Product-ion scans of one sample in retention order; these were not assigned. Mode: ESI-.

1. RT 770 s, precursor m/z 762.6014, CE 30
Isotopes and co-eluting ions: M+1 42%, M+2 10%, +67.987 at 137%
[{53.895, 4%} | {61.987, 100%} | {70.891, 5%} | {125.965, 4%} | {212.112, 4%} | {445.015, 5%} | {480.520, 5%} | {603.908, 4%} | {641.694, 5%} | {662.820, 5%} | {699.321, 6%} | {726.718, 5%}]

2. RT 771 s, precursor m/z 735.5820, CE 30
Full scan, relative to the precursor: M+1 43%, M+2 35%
[{87.915, 85%} | {114.134, 92%} | {117.840, 79%} | {124.051, 87%} | {124.848, 77%} | {148.940, 74%} | {277.775, 94%} | {341.213, 84%} | {493.831, 100%} | {692.318, 94%}]

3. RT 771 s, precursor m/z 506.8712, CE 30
[{79.015, 100%} | {111.027, 90%} | {114.022, 76%} | {198.034, 94%} | {321.045, 89%}]

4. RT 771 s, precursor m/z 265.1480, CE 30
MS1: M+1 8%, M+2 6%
[{96.959, 15%} | {111.060, 3%} | {155.191, 4%} | {167.168, 3%} | {265.148, 100%}]

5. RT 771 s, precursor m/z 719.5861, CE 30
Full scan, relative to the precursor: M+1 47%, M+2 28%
[{103.999, 29%} | {120.975, 31%} | {200.169, 25%} | {255.232, 100%} | {256.237, 63%} | {351.045, 29%} | {442.835, 29%} | {699.711, 50%}]

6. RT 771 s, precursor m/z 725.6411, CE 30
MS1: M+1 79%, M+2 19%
[{136.842, 96%} | {147.171, 82%} | {229.024, 94%} | {298.115, 97%} | {450.154, 89%} | {506.988, 90%} | {557.873, 100%}]

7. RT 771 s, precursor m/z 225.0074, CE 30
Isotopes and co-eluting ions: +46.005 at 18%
[{84.974, 3%} | {183.896, 3%} | {201.000, 3%} | {208.976, 16%} | {225.007, 100%}]

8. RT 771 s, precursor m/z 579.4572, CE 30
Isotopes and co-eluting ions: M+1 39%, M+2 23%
[{91.021, 21%} | {107.023, 17%} | {162.054, 18%} | {213.075, 27%} | {213.087, 100%} | {505.461, 28%}]

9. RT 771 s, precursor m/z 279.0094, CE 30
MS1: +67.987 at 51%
[{57.919, 5%} | {61.984, 5%} | {62.995, 5%} | {64.993, 4%} | {128.009, 100%} | {133.083, 4%} | {135.818, 5%} | {232.924, 12%}]

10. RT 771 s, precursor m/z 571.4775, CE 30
[{61.987, 11%} | {93.994, 12%} | {95.041, 12%} | {107.870, 12%} | {117.956, 14%} | {152.163, 12%} | {173.053, 12%} | {211.218, 100%} | {211.231, 27%} | {243.921, 12%}]

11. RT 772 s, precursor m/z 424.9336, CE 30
[{59.013, 100%} | {77.899, 10%} | {103.063, 13%} | {108.138, 10%} | {155.959, 10%} | {168.848, 12%} | {192.829, 12%} | {211.202, 11%} | {211.229, 12%} | {229.744, 15%} | {274.338, 14%} | {369.732, 13%} | {379.396, 16%} | {395.391, 25%}]

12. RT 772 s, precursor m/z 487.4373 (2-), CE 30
[{79.862, 10%} | {87.637, 12%} | {90.150, 11%} | {128.925, 11%} | {146.337, 11%} | {210.425, 49%} | {210.438, 100%} | {226.606, 11%} | {238.755, 11%} | {302.606, 25%} | {741.814, 11%} | {755.036, 11%} | {769.211, 10%} | {889.236, 10%}]

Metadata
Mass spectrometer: Thermo Q Exactive HF-X Orbitrap
Sample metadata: run type: pooled QC; method: reversed phase C30, polarity switching; sample source: Plasma VLDL Fraction; material: Blood (plasma); chromatography: Reversed phase; Thermo Accucore C30 (150 x 2.1 mm, 2.6 µm)
Project: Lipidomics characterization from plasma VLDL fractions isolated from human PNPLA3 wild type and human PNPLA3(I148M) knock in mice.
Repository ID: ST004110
